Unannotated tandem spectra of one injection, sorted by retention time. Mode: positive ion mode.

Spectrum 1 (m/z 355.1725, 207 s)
355.172:100 265.106:23 185.131:18 242.031:17 209.112:17 257.107:16 313.205:15 304.088:15 183.129:14 233.155:13 291.190:13 345.119:13 215.011:12 319.200:12 321.182:12 213.138:11 215.150:11 203.058:11 247.085:11 189.131:10 339.213:10 258.121:10 299.166:10 247.188:10 245.084:9 317.172:9 323.158:8 225.124:7

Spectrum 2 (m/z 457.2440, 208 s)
457.242:100 455.228:29 205.158:10 383.017:10 299.122:10 414.155:10 395.185:9 422.118:8 187.061:8 359.235:8 221.076:7 259.128:7 275.023:7 233.031:7 297.137:7 327.042:6 348.123:6 342.121:6 387.231:6 246.088:6 413.268:6 439.088:5 335.110:5 442.025:5 284.095:5 441.233:4

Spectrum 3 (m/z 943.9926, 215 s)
943.991:100 451.494:31 498.485:30 789.988:22 774.678:22 370.091:21 419.036:21 575.210:20 507.615:19 623.068:19 589.578:19 430.180:18 901.994:18 789.195:18 751.522:18 489.489:17 585.499:17 432.056:17 592.061:17 881.275:17 319.103:16 399.177:16 547.154:16 478.762:15 693.526:15 334.019:15 408.078:15 800.077:15

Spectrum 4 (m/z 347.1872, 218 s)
283.173:100 316.187:31 270.182:23 216.067:22 275.054:21 201.096:19 219.079:19 311.158:18 181.066:17 255.171:17 288.949:17 183.114:16 185.100:15 241.042:14 226.951:13 201.054:13 225.126:13 289.104:13 300.064:12 203.103:12 241.169:12 215.110:12 217.123:12 289.175:11 312.165:11 204.107:11 293.148:11 345.181:11

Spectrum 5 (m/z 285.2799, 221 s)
186.131:100 273.183:45 180.088:44 174.126:40 200.143:35 193.068:35 177.088:34 188.093:33 198.141:28 228.171:26 197.096:24 269.050:24 212.143:22 258.098:20 244.062:13 199.101:12

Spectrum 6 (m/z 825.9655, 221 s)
825.965:100 688.047:13 330.994:12 756.844:12 553.945:11 822.008:11 398.194:10 646.737:10 638.069:10 384.922:10 815.780:9 768.076:9 357.205:9 626.165:9 787.433:9 402.161:9 451.729:9 322.214:8 428.188:8 525.646:8 685.111:8 444.261:8 453.251:8 581.081:8 477.089:8 634.918:8 730.280:8 823.190:7

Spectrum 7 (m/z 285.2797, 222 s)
186.125:100 276.108:68 225.130:66 184.119:58 224.069:54 199.131:49 273.173:43 267.043:40 181.085:37 214.051:37 262.038:36 200.145:35 178.089:34

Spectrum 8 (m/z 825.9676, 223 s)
825.971:100 823.021:32 205.142:21 335.185:21 613.078:19 687.151:19 365.184:18 822.922:18 805.125:17 608.057:16 333.953:16 685.128:15 407.205:15 503.328:15 629.147:15 645.196:15 294.804:15 349.124:14 308.200:14 348.161:14 425.255:14 589.006:14 586.225:14 385.157:13 552.134:13 652.637:13 241.106:13 544.000:13

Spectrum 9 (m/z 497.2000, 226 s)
331.101:100 495.104:22 418.200:20 241.012:20 495.309:19 353.109:18 421.852:17 332.108:16 350.965:16 208.055:16 263.240:16 429.108:16 305.120:15 232.098:15 345.179:15 453.186:15 323.074:14 477.196:13 307.150:13 399.980:13 420.233:13 330.193:13 357.716:12 461.091:12 293.097:12 494.179:12 257.086:11 294.056:11

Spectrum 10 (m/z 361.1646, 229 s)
299.141:100 328.175:68 251.148:58 361.159:54 297.145:46 279.137:29 315.161:28 252.143:27 207.077:26 205.088:26 235.147:25 359.236:21 229.119:21 300.156:21 185.138:20 185.100:19 359.183:19 225.123:19 343.157:18 177.074:18 203.085:17 247.114:17 255.097:17 347.033:16 226.089:15 281.152:15 209.098:15 267.030:15

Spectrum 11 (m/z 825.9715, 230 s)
825.969:100 645.051:12 492.304:12 587.682:11 467.203:10 227.126:10 457.206:10 273.154:9 552.117:9 433.078:9 573.168:9 531.127:9 579.214:9 567.151:8 361.142:8 659.163:8 283.023:8 617.097:8 627.039:8 678.590:8 561.104:8 674.129:8 741.186:8 635.632:7 787.310:7 419.681:7 519.218:7 824.034:7

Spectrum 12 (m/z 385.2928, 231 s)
385.294:100 304.073:21 273.145:19 317.212:18 239.073:18 255.137:17 231.140:15 198.050:14 321.204:14 243.245:14 210.141:14 232.957:14 301.187:13 338.186:13 218.007:12 303.123:12 177.075:12 323.144:12 347.096:11 383.139:11 240.059:11 290.933:11 322.144:11 335.160:11 236.137:11 237.086:11 288.176:11 383.200:10

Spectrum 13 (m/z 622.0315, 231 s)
622.030:100 477.994:28 275.111:22 457.308:21 198.077:20 364.443:19 489.186:18 481.038:18 308.938:17 371.196:17 365.057:17 393.167:17 299.106:16 425.998:16 434.066:16 269.037:16 473.191:15 366.127:14 385.294:14 431.094:14 447.946:14 453.203:13 295.188:13 459.197:13 265.050:12 409.113:12 545.115:12 270.112:11

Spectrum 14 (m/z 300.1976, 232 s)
300.198:100 198.132:13 199.147:5 200.142:4 201.126:4 199.113:4 285.173:4 212.863:3 284.160:3 247.059:3 298.154:3 235.203:3 243.118:3 227.063:3 239.028:3 283.173:3 255.156:3 203.904:3 201.086:2 194.069:2 190.995:2 250.867:2 265.151:2

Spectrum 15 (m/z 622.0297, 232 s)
622.033:100 540.005:21 458.055:14 477.993:12 369.134:11 241.117:10 329.033:10 328.945:10 205.059:10 369.879:10 526.129:10 381.183:10 323.112:10 447.182:10 328.098:9 506.173:9 333.155:9 492.061:9 301.076:8 556.266:8 283.153:8 484.980:8 289.025:8 539.002:8 181.084:8 247.069:8 476.013:8 558.203:8

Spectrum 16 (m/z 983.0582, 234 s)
922.014:100 923.010:62 212.148:27 321.146:27 556.442:23 884.268:23 501.056:22 393.132:22 746.219:22 686.505:22 270.071:20 573.666:19 345.219:19 867.321:18 438.137:17 649.128:17 808.511:17 479.300:16 492.761:16 859.244:16 913.365:15 429.416:15 981.340:15 385.160:15 522.085:15 575.189:15 355.079:14 484.138:14

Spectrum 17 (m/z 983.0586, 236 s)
922.018:100 923.014:23 847.159:15 924.008:15 205.049:13 451.064:12 424.150:12 481.211:12 923.346:12 623.081:11 408.020:11 413.267:11 683.428:11 642.205:10 821.305:10 289.082:10 892.164:10 577.217:10 500.247:10 648.013:10 770.681:10 250.107:10 292.937:10 221.080:10 587.115:9 953.227:9 499.217:9 907.038:9

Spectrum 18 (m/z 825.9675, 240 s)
825.972:100 354.128:23 823.029:14 351.141:14 751.213:14 367.200:13 567.150:12 429.227:12 293.088:12 471.919:12 232.183:11 514.992:11 724.979:11 660.173:11 424.231:11 597.126:11 822.023:11 359.162:11 511.048:11 649.228:11 372.141:10 648.104:10 457.153:10 312.095:10 602.165:10 516.180:9 747.219:9 571.274:9

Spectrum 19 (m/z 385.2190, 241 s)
385.217:100 315.205:26 311.102:22 352.087:20 231.172:19 337.138:17 195.062:17 197.083:17 312.921:17 269.185:16 166.865:15 184.126:14 259.144:14 171.114:14 244.075:14 358.168:14 271.179:13 326.057:13 276.215:13 329.132:13 367.228:12 187.149:12 371.099:10 201.131:10 286.169:9 341.238:9 240.999:9 223.131:9

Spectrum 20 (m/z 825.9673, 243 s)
825.965:100 822.025:17 339.138:16 523.206:13 587.207:13 698.080:13 621.693:12 181.065:12 751.192:12 541.251:11 694.271:11 733.126:11 343.104:11 693.965:11 479.120:11 510.110:11 597.948:11 321.066:11 369.159:11 495.083:11 269.080:10 626.091:10 635.593:10 571.991:10 711.942:10 395.103:9 639.738:9 560.857:9

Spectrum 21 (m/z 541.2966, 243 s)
541.302:100 395.486:20 177.089:17 508.105:17 433.945:16 319.231:16 214.085:16 301.144:15 361.220:15 275.113:15 267.091:14 197.043:14 284.954:14 215.074:13 272.066:13 332.151:13 411.187:13 521.255:13 306.933:12 413.266:12 287.073:12 401.905:12 338.117:11 175.120:10 318.026:10 432.122:10 525.068:10 301.022:10

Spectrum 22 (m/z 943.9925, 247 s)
943.991:100 766.518:19 391.133:16 617.135:16 835.878:15 424.990:14 551.088:14 237.122:14 300.040:14 263.133:14 572.281:14 220.076:14 267.162:13 482.231:13 367.208:13 361.130:13 424.468:12 611.249:12 424.362:12 455.190:12 488.214:12 574.353:11 649.093:11 762.032:11 529.055:11 498.502:11 489.357:11 665.087:11

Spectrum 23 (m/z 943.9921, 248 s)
943.996:100 575.254:18 672.260:17 684.969:17 207.062:15 747.286:15 633.599:15 543.164:15 773.381:15 383.178:14 432.166:14 697.182:14 621.196:14 832.229:14 843.448:14 383.094:13 896.329:13 315.093:13 885.276:13 546.239:13 700.490:13 579.220:12 609.221:12 774.682:12 317.176:12 489.756:12 865.222:12 244.057:11

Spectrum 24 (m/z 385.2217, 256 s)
385.220:100 257.193:25 202.101:21 211.145:19 177.134:19 295.055:19 286.088:18 197.072:17 327.203:17 199.027:17 215.127:16 238.060:16 233.114:16 187.075:15 355.227:15 195.115:15 383.212:14 198.059:14 222.099:14 369.164:14 283.051:14 260.171:14 300.105:13 207.099:13 270.189:13 382.196:13 179.988:12 288.017:12

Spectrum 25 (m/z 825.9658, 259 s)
825.957:100 580.184:21 470.146:19 433.009:18 211.071:17 743.212:16 221.079:16 290.960:16 666.111:16 822.008:15 542.673:15 809.203:14 425.173:14 489.016:14 527.022:14 709.208:14 646.755:13 461.783:13 514.123:13 631.108:13 795.239:13 561.730:13 808.255:13 557.144:13 659.207:12 475.203:12 561.198:12 561.675:12

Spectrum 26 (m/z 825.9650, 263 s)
825.971:100 822.018:12 314.105:11 823.030:11 611.204:10 657.168:10 319.222:10 605.246:10 566.142:9 610.198:9 532.078:9 332.102:9 670.934:9 426.200:9 547.171:9 823.172:9 479.159:8 746.321:8 789.247:8 512.965:8 653.086:8 291.149:8 263.138:7 391.263:7 798.325:7 537.654:7 627.575:7 811.208:7

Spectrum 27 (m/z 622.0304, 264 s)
485.795:100 620.280:96 540.008:95 439.330:94 477.069:92 480.165:89 438.218:88 253.197:81 496.141:75 432.008:73 540.999:73 342.176:71 478.270:71 619.304:69 323.188:67 458.151:65 434.138:65 368.196:64 392.159:63 480.044:63 358.027:61 513.402:61 598.099:60 233.002:58 347.025:58 369.245:58 584.214:58 334.145:57

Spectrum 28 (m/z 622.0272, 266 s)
622.030:100 242.038:15 413.222:15 373.994:14 289.944:14 435.208:13 545.234:12 619.375:12 395.187:11 389.080:11 531.157:11 560.031:11 227.139:11 261.875:11 321.170:11 201.123:10 387.290:10 540.009:10 415.138:10 357.122:10 415.983:9 465.267:9 307.959:9 379.032:9 529.229:9 536.230:9 288.149:9 406.116:9

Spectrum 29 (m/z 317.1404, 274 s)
189.056:100 215.071:98 201.053:69 216.076:24 214.123:16 253.122:15 181.058:15 213.081:13 190.065:13 253.087:12 220.889:12 209.128:12 220.056:12 188.129:12 223.073:12 218.096:11 259.172:11 175.102:11 214.917:10 195.120:10 272.130:10 187.078:9 191.075:9 225.163:9 231.148:9 248.900:9 300.150:9 211.080:8

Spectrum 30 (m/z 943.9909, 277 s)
943.984:100 211.134:13 816.357:12 359.175:12 687.535:12 808.418:11 637.148:11 659.844:11 417.200:11 450.013:10 700.172:10 746.329:10 583.325:10 555.079:9 893.351:9 654.154:9 777.661:9 859.255:9 573.654:9 829.425:8 677.555:8 902.458:8 443.271:8 458.116:8 595.023:8 640.189:8 769.231:8 471.185:8

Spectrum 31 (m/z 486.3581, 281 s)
486.361:100 251.141:9 369.162:7 400.302:7 443.118:6 335.239:6 252.057:6 338.939:6 291.094:6 179.086:6 285.059:6 429.040:6 409.035:6 255.115:5 189.130:5 297.109:5 408.112:5 187.143:5 215.114:5 442.341:5 467.230:5 283.148:5 311.192:5 287.187:5 221.124:5 347.193:5 275.161:5 185.137:5

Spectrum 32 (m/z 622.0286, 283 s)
622.030:100 477.991:24 210.072:16 607.313:16 298.994:15 439.131:15 375.964:14 211.094:14 356.083:14 182.058:13 389.202:13 413.094:13 262.122:13 550.957:13 393.100:12 620.372:12 531.249:12 269.125:12 315.080:12 528.159:12 541.112:11 576.302:11 304.984:11 537.019:10 289.032:10 561.256:10 244.145:10 403.097:10

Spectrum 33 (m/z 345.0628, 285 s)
330.035:100 313.035:50 345.062:46 285.038:32 315.012:22 312.023:15 287.014:13 194.076:12 222.084:11 314.036:11 218.185:10 180.021:9 269.137:9 321.907:9 283.099:9 256.066:8 218.126:8 269.011:8 185.062:8 271.024:8 187.069:7 201.135:7 214.026:7 316.022:7 195.037:7 306.015:7 194.098:7 270.018:7

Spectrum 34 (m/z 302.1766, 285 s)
302.175:100 257.191:29 214.125:12 201.114:11 197.135:10 239.178:9 267.138:9 258.201:8 175.076:8 290.045:8 189.060:7 203.071:7 269.051:7 209.136:7 203.142:7 175.149:6 230.163:6 177.056:6 239.135:6 182.994:6 188.106:6 241.126:5 249.085:4 260.072:3 225.116:3 259.128:3

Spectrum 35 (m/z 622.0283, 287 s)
622.030:100 540.013:30 603.304:18 205.120:16 359.242:15 207.070:15 359.167:14 381.005:14 422.805:12 477.003:12 441.697:12 281.169:12 393.163:12 497.094:11 539.070:11 460.138:11 558.154:10 430.712:10 461.253:10 477.990:10 530.988:10 402.233:10 466.013:10 341.187:9 409.264:9 615.095:9 228.147:8 399.187:8

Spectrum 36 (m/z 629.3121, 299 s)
315.160:100 187.077:42 316.163:20 269.158:17 627.366:7 317.168:5 367.191:4 443.786:4 213.095:4 303.195:4 566.250:4 345.177:3 507.090:3 323.151:3 419.225:3 559.256:3 214.097:3 295.187:3 177.178:3 357.112:3 426.205:3 431.145:3 227.101:3 231.049:3 371.150:3 217.156:3 567.388:3 437.116:3

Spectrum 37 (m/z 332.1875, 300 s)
187.077:100 213.092:26 315.158:20 269.154:15 188.080:15 199.079:13 273.152:8 317.189:7 316.168:7 317.171:6 287.198:6 245.096:6 197.140:6 171.079:5 219.115:5 197.096:5 299.131:5 274.147:5 289.215:4 298.223:4 207.089:4 241.205:4 209.137:4 251.053:4 315.203:4 267.168:4 214.102:4 330.231:4

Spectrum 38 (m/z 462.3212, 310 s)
462.324:100 312.179:18 313.146:16 358.206:16 233.112:15 416.272:14 205.177:14 213.127:12 311.019:12 416.199:12 265.000:12 323.198:12 342.146:12 250.063:11 444.259:10 211.119:10 185.093:10 267.174:10 300.078:9 221.097:9 430.256:9 373.178:9 318.211:9 406.097:9 305.150:8 365.280:8 317.126:8 283.210:7

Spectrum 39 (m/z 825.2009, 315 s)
822.007:100 362.061:91 765.453:81 472.208:78 303.068:77 501.303:76 567.130:69 726.274:69 195.089:67 203.071:67 409.161:67 528.701:67 570.144:67 477.059:65 366.159:65 522.134:64 490.218:63 763.742:63 534.944:61 787.341:59 499.229:57 795.346:57 442.695:56 604.084:56 449.144:55 701.209:54 231.068:53 532.248:53

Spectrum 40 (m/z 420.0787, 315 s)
379.032:100 361.022:71 343.012:31 269.071:30 287.024:25 381.042:23 339.184:23 316.237:22 325.002:22 236.088:19 349.022:19 380.042:17 262.950:17 203.070:16 342.154:16 306.861:15 387.170:15 399.006:15 359.256:14 362.036:13 403.036:13 246.986:13 247.142:13 411.028:13 291.169:13 295.198:13 388.212:13 210.151:13

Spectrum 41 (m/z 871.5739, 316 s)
519.134:100 821.167:71 822.140:52 391.089:51 805.182:45 471.842:45 868.443:45 451.052:44 607.252:44 657.093:44 379.038:43 610.972:43 572.546:43 509.086:42 372.055:41 390.072:40 833.137:40 400.075:39 643.121:39 821.098:38 343.014:38 823.288:38 540.529:37 273.073:36 411.089:36 443.159:36 354.003:35 674.242:35

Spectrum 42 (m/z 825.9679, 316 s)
825.976:100 822.001:14 527.080:12 570.999:11 701.334:11 583.317:10 589.640:10 366.209:10 476.237:10 562.725:9 253.083:9 524.948:9 647.319:8 603.211:8 466.190:8 723.701:8 723.726:8 425.659:8 427.035:8 461.173:8 540.810:8 493.238:7 701.149:7 821.163:7 515.302:7 598.078:7 621.095:7 433.121:7

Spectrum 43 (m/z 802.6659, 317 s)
519.126:100 520.134:20 459.103:9 521.134:7 361.019:6 460.108:6 631.206:5 472.311:4 745.144:4 641.135:4 518.839:4 355.094:4 421.157:4 761.134:4 333.097:3 711.966:3 648.279:3 644.202:3 262.184:3 669.257:3 559.138:3 788.914:3 518.282:3 613.140:3 655.022:3 448.319:3 674.049:3 647.243:3

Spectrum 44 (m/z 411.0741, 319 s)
409.166:100 343.021:37 361.027:36 324.996:22 379.037:22 381.035:13 208.088:12 322.040:12 330.186:12 263.019:11 329.244:11 347.834:11 292.935:11 341.032:10 349.247:10 328.994:10 314.226:10 201.162:9 358.227:9 408.321:9 183.110:9 409.070:8 381.254:8 287.056:7 363.228:7 322.982:7 267.081:7 349.021:7

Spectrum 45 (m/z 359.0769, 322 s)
344.054:100 359.080:75 328.057:42 329.026:32 329.058:22 301.036:21 343.043:16 315.045:15 285.037:15 313.031:14 288.948:12 187.038:12 311.014:12 357.255:11 300.057:11 171.042:11 209.053:11 241.012:10 258.042:10 330.052:10 271.135:10 297.039:10 343.087:10 291.195:9 344.305:9 270.011:9 305.058:9 267.076:9

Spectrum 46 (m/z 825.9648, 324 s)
825.974:100 821.997:21 326.115:15 567.072:15 497.361:14 391.217:12 335.213:12 673.672:12 495.910:12 527.078:12 211.059:11 309.152:11 294.133:11 443.105:11 438.199:10 432.180:10 441.967:10 625.018:10 584.119:9 821.428:9 479.231:9 491.142:9 496.035:9 409.194:9 486.221:9 749.086:9 393.143:8 447.184:8

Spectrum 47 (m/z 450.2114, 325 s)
390.187:100 210.131:40 450.213:26 351.156:20 333.148:18 380.038:15 392.197:15 358.250:15 253.157:14 411.222:14 425.181:14 408.298:13 263.096:12 371.209:12 272.946:12 250.107:12 419.161:12 389.232:11 447.290:11 222.124:11 412.159:11 412.256:11 211.153:10 418.158:10 332.970:9 411.029:9 206.145:9 415.146:9

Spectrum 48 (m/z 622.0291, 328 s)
622.031:100 223.119:19 537.447:17 449.203:16 297.107:15 350.344:14 381.230:13 483.307:13 533.002:13 382.249:13 531.255:13 521.149:13 549.091:13 477.305:12 587.135:11 255.049:11 373.127:11 409.198:10 247.172:10 270.138:10 420.096:10 430.211:10 478.932:10 593.225:10 519.118:10 540.020:10 477.972:10 589.212:10

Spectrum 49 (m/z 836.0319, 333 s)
836.027:100 808.014:45 756.845:22 662.361:19 284.169:19 602.188:19 704.896:19 724.380:19 357.204:17 383.997:17 549.480:16 331.016:16 457.249:16 362.156:15 390.114:15 701.237:15 564.122:15 391.084:15 571.235:15 337.881:15 566.273:15 379.970:14 650.057:14 754.916:14 396.942:14 372.131:13 592.757:13 723.260:13

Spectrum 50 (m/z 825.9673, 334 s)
825.965:100 678.507:19 516.211:17 581.966:17 184.012:17 490.049:16 746.369:16 521.650:15 520.673:15 421.112:15 647.682:14 438.940:14 689.323:14 431.195:13 355.196:13 621.105:12 823.047:12 357.920:12 458.240:12 636.157:12 560.866:12 731.287:11 659.323:11 605.212:11 618.436:11 751.273:11 211.074:10 547.140:10

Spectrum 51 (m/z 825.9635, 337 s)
825.964:100 823.023:21 435.166:18 284.091:18 794.364:17 347.067:17 403.126:17 434.185:17 177.092:16 233.125:16 654.153:16 350.232:15 677.987:15 770.384:15 407.122:14 560.126:14 772.953:14 811.995:14 362.158:14 525.676:14 773.100:14 773.041:13 563.507:13 657.265:13 720.187:13 177.049:13 549.128:13 353.176:13

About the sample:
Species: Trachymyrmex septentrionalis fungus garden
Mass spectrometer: maXis
Method: C18 reversed phase, ESI, maXis Q-TOF
Extract: dichloromethane/methanol
Material: fungus garden
Project: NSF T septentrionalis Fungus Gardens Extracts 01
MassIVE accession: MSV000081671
